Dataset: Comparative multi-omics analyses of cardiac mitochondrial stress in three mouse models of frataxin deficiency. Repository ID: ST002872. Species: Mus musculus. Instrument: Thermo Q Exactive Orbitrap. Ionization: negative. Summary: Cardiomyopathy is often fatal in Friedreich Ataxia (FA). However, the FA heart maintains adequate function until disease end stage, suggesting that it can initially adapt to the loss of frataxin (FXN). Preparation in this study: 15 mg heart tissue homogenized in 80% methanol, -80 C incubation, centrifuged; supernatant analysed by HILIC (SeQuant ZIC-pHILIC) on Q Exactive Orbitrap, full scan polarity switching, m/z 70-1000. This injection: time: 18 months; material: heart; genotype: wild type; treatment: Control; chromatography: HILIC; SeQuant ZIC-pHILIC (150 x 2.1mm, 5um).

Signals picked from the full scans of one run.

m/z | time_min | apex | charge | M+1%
359.151 | 10.03 | 2.0e5 | 1 | 14
154.112 | 10.03 | 1.1e5 | - | -
292.067 | 10.03 | 8.1e4 | - | -
328.079 | 10.03 | 7.6e4 | - | -
154.051 | 10.03 | 7.1e4 | - | -
378.104 | 10.03 | 6.6e4 | - | -
305.104 | 10.03 | 6.5e4 | - | -
173.045 | 10.03 | 5.4e4 | - | -
253.987 | 10.03 | 5.2e4 | - | -
490.220 | 10.03 | 4.9e4 | - | -
214.039 | 10.03 | 4.6e4 | - | -
141.056 | 10.03 | 3.8e4 | - | -
232.094 | 10.03 | 3.3e4 | - | -
169.062 | 10.03 | 3.2e4 | - | -
154.026 | 10.03 | 3.2e4 | - | -
182.010 | 10.03 | 3.1e4 | - | -
100.040 | 10.03 | 2.9e4 | - | -
429.050 | 10.03 | 2.6e4 | - | -
72.009 | 10.05 | 2.0e5 | - | -
132.030 | 10.05 | 1.5e5 | - | -
310.078 | 10.05 | 1.3e5 | - | -
119.048 | 10.05 | 9.3e4 | - | -
202.083 | 10.05 | 8.9e4 | - | -
436.165 | 10.05 | 8.8e4 | - | -
98.007 | 10.05 | 8.6e4 | - | -
323.079 | 10.05 | 7.3e4 | - | -
285.132 | 10.05 | 6.0e4 | - | -
136.051 | 10.05 | 4.7e4 | - | -
416.201 | 10.05 | 4.4e4 | - | -
241.092 | 10.05 | 4.2e4 | - | -
678.340 | 10.05 | 4.2e4 | - | -
112.048 | 10.05 | 4.2e4 | - | -
189.077 | 10.05 | 4.1e4 | - | -
161.036 | 10.05 | 3.8e4 | - | -
138.031 | 10.05 | 3.8e4 | - | -
188.068 | 10.05 | 3.7e4 | - | -
809.409 | 10.05 | 3.4e4 | - | -
139.040 | 10.05 | 2.6e4 | - | -
177.032 | 10.05 | 2.5e4 | - | -
168.067 | 10.05 | 2.5e4 | - | -
271.102 | 10.07 | 1.7e5 | - | -
381.133 | 10.07 | 9.4e4 | - | -
156.001 | 10.07 | 8.2e4 | - | -
346.089 | 10.07 | 4.9e4 | - | -
239.040 | 10.07 | 4.6e4 | - | -
283.068 | 10.07 | 4.4e4 | - | -
164.994 | 10.07 | 4.3e4 | - | -
238.108 | 10.07 | 3.7e4 | - | -
188.093 | 10.07 | 3.5e4 | - | -
210.034 | 10.07 | 3.3e4 | - | -
149.010 | 10.07 | 3.1e4 | - | -
83.014 | 10.07 | 3.0e4 | - | -
237.124 | 10.09 | 2.1e5 | 1 | 13
331.114 | 10.09 | 2.0e5 | - | -
170.043 | 10.09 | 1.5e5 | - | -
159.041 | 10.09 | 1.3e5 | - | -
142.999 | 10.09 | 1.3e5 | - | -
386.146 | 10.09 | 6.9e4 | - | -
383.151 | 10.09 | 6.4e4 | - | -
292.016 | 10.09 | 4.9e4 | - | -
264.058 | 10.09 | 4.3e4 | - | -
236.078 | 10.09 | 4.2e4 | - | -
110.072 | 10.09 | 3.8e4 | - | -
230.052 | 10.09 | 3.4e4 | - | -
124.972 | 10.09 | 3.0e4 | - | -
149.024 | 10.09 | 2.6e4 | - | -
277.059 | 10.11 | 3.4e5 | - | -
161.045 | 10.11 | 3.2e5 | - | -
96.970 | 10.11 | 2.5e5 | - | -
140.986 | 10.11 | 2.4e5 | - | -
239.077 | 10.11 | 2.3e5 | - | -
166.018 | 10.11 | 1.6e5 | - | -
353.096 | 10.11 | 1.6e5 | - | -
208.986 | 10.11 | 1.4e5 | - | -
110.036 | 10.11 | 1.3e5 | - | -
71.014 | 10.11 | 1.2e5 | - | -
140.072 | 10.11 | 1.1e5 | - | -
98.967 | 10.11 | 1.0e5 | - | -
161.009 | 10.11 | 1.0e5 | - | -
268.104 | 10.11 | 1.0e5 | - | -
217.058 | 10.11 | 9.9e4 | - | -
209.067 | 10.11 | 9.3e4 | - | -
236.065 | 10.11 | 9.3e4 | - | -
174.041 | 10.11 | 8.1e4 | - | -
226.012 | 10.11 | 6.9e4 | - | -
328.027 | 10.11 | 6.4e4 | - | -
184.028 | 10.11 | 5.7e4 | - | -
379.069 | 10.11 | 5.0e4 | - | -
255.077 | 10.11 | 4.7e4 | - | -
190.039 | 10.11 | 4.6e4 | - | -
187.072 | 10.11 | 3.4e4 | - | -
109.029 | 10.11 | 3.0e4 | - | -
301.059 | 10.13 | 2.6e5 | - | -
172.958 | 10.13 | 2.4e5 | - | -
228.993 | 10.13 | 1.7e5 | - | -
116.929 | 10.13 | 1.2e5 | - | -
181.966 | 10.13 | 1.2e5 | - | -
288.076 | 10.13 | 8.9e4 | - | -
148.033 | 10.13 | 8.0e4 | - | -
99.006 | 10.13 | 7.9e4 | - | -
